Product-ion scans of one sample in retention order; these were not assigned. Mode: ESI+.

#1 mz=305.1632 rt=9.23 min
80.9459,0.70|89.0580,0.49|91.0556,1.00|138.0901,0.31|163.1005,0.32|179.0431,0.25|215.0065,0.31|271.9154,0.32|303.1029,0.34|303.1363,0.37

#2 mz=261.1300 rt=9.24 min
101.0707,0.06|140.0710,0.05|179.0959,0.08|188.1640,0.07|201.1037,0.04|220.1008,0.05|259.2733,0.04|261.1299,1.00

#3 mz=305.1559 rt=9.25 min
91.0543,0.05|97.9314,0.09|212.2425,0.09|215.9901,0.06|238.2285,0.04|245.1296,0.04|260.1480,0.04|284.8080,0.04|303.1373,0.09|303.3062,0.04|305.1587,1.00

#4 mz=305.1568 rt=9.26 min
91.0542,0.10|107.9666,0.03|121.0570,0.03|135.0793,0.06|145.0993,0.05|190.0189,0.04|247.1133,0.04|252.1203,0.05|261.1709,0.04|262.1006,0.04|288.1062,0.04|303.2980,0.04|305.1571,1.00

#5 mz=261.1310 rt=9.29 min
107.0807,0.03|107.9647,0.03|119.0845,0.03|161.0704,0.04|179.1249,0.04|179.1547,0.04|202.0936,0.03|202.9647,0.03|259.1161,0.05|261.1294,1.00

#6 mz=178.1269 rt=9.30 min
96.0449,0.66|119.0447,0.92|126.0440,0.66|135.0891,0.79|138.0267,0.68|138.1249,1.00

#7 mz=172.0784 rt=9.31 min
87.0181,0.10|130.0396,0.06|130.0609,1.00|158.0695,0.05

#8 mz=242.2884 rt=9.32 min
85.1013,1.00|100.0478,0.46|113.0563,0.36|199.1084,0.38|200.0891,0.43|202.0885,0.45|240.2331,0.54

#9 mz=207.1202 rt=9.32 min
124.0868,0.21|125.0721,0.08|125.0868,0.07|137.1051,0.10|148.0878,0.31|163.0883,0.06|164.0860,0.10|165.0646,0.09|165.1124,1.00|166.0940,0.40|166.1163,0.12|167.0097,0.07|167.1008,0.08|207.1239,1.00

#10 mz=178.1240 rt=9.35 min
95.0590,0.06|110.0613,0.05|117.0176,0.04|119.0457,0.14|120.0531,0.06|137.9619,0.04|149.0736,0.08|161.0841,0.07|178.1246,1.00

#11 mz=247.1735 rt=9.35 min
80.9463,0.03|87.9779,0.03|124.0859,1.00|137.0970,0.06|145.8537,0.05|148.0886,0.08|161.0839,0.03|175.1259,0.03|181.2101,0.06|203.0873,0.04|206.1440,0.04|216.1128,0.05|228.1134,0.03|247.1712,0.12

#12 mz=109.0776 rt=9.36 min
108.0498,0.03|108.0809,0.15|109.0757,1.00

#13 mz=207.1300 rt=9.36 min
83.0584,0.16|122.0742,0.13|124.0882,0.12|125.0899,0.25|126.0653,0.17|147.8971,0.17|148.0853,1.00|150.0603,0.19|164.0794,0.11|165.1134,0.91|166.0956,0.40|190.1088,0.14|192.1055,0.14

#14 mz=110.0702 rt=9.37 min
83.9951,0.03|87.0044,0.04|110.0711,1.00

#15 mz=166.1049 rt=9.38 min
84.0459,0.15|111.0524,0.02|119.0600,0.02|123.0812,0.02|124.0865,1.00|125.0873,0.09|148.0867,0.02|149.0752,0.02|150.0648,0.02

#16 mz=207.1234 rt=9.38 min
83.0589,0.15|123.0929,0.06|124.0852,0.09|125.0830,0.08|148.0866,0.39|150.0655,0.10|165.0651,0.07|165.1157,0.69|166.0981,0.14|178.1007,0.06|189.1004,0.05|190.1226,0.06|205.0784,0.11|207.1217,1.00

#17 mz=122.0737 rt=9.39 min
104.0463,0.15|122.0702,1.00

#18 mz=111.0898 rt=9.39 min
83.0615,0.09|111.0910,1.00

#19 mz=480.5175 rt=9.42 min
80.9456,0.12|130.1227,0.08|147.0558,0.06|152.0049,0.06|175.9540,0.06|181.1192,0.08|228.2348,0.06|347.7816,0.11|386.9520,0.08|419.2416,0.08|450.7065,0.06|478.0164,0.07|478.4701,0.13|480.5176,1.00

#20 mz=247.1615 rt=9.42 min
124.0397,0.11|124.0857,1.00|125.0921,0.14|135.0556,0.08|138.0581,0.06|148.0873,0.07|161.1334,0.10|163.0959,0.06|166.1216,0.07|176.0809,0.12|176.1158,0.09|189.1181,0.07|205.1238,0.10|206.1379,0.17

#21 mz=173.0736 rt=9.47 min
130.0109,0.07|130.0605,1.00|130.0993,0.05|131.0646,0.12|156.1363,0.06|157.0742,0.05

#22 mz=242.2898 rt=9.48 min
85.1029,0.91|99.1187,0.87|148.0870,0.91|184.8849,1.00|227.0707,1.00

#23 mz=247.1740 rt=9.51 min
80.9476,0.05|107.0588,0.05|124.0204,0.04|124.0860,1.00|125.0905,0.03|149.0915,0.04|165.1132,0.12|187.0793,0.04|189.1102,0.04|206.1446,0.06|216.1163,0.04|247.1729,0.24

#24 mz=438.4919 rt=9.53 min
116.9958,0.48|133.0914,0.55|178.1241,0.64|207.1223,0.67|211.0462,0.95|233.0198,0.52|239.1493,0.62|251.0341,1.00|307.0035,0.48|349.2831,0.71|371.0793,0.55|381.1978,0.60|397.6726,0.52|434.3331,0.64

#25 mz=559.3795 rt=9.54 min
83.0845,0.15|168.0359,0.10|225.1118,0.09|254.0458,0.09|292.0836,0.10|299.1252,0.12|304.1463,0.09|366.8607,0.11|373.1183,0.08|516.2820,0.09|556.4052,0.09|556.9473,0.08|557.4058,0.13|559.3792,1.00

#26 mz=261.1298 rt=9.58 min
80.9486,0.04|90.9725,0.06|91.9801,0.04|109.9329,0.07|121.0686,0.10|137.0226,0.09|151.1092,0.04|164.1054,0.04|172.0910,0.05|189.0864,0.03|201.1324,0.03|261.1309,1.00

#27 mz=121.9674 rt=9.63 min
121.0731,0.19|121.9639,0.24|122.0679,0.88|122.0976,1.00

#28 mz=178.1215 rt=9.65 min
109.0758,0.06|119.0448,0.10|120.0524,0.07|138.0642,0.06|162.1005,0.05|178.1238,1.00

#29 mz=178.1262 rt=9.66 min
84.8911,0.05|95.0663,0.04|119.0501,0.15|121.0781,0.04|122.0814,0.05|125.0856,0.07|136.0747,0.06|138.1006,0.04|148.0723,0.06|178.1228,1.00

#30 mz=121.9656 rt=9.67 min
95.0615,0.46|121.9668,1.00

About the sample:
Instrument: maXis
Study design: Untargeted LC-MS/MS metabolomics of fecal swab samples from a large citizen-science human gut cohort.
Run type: blank
Dataset: AmericanGut3K dataset
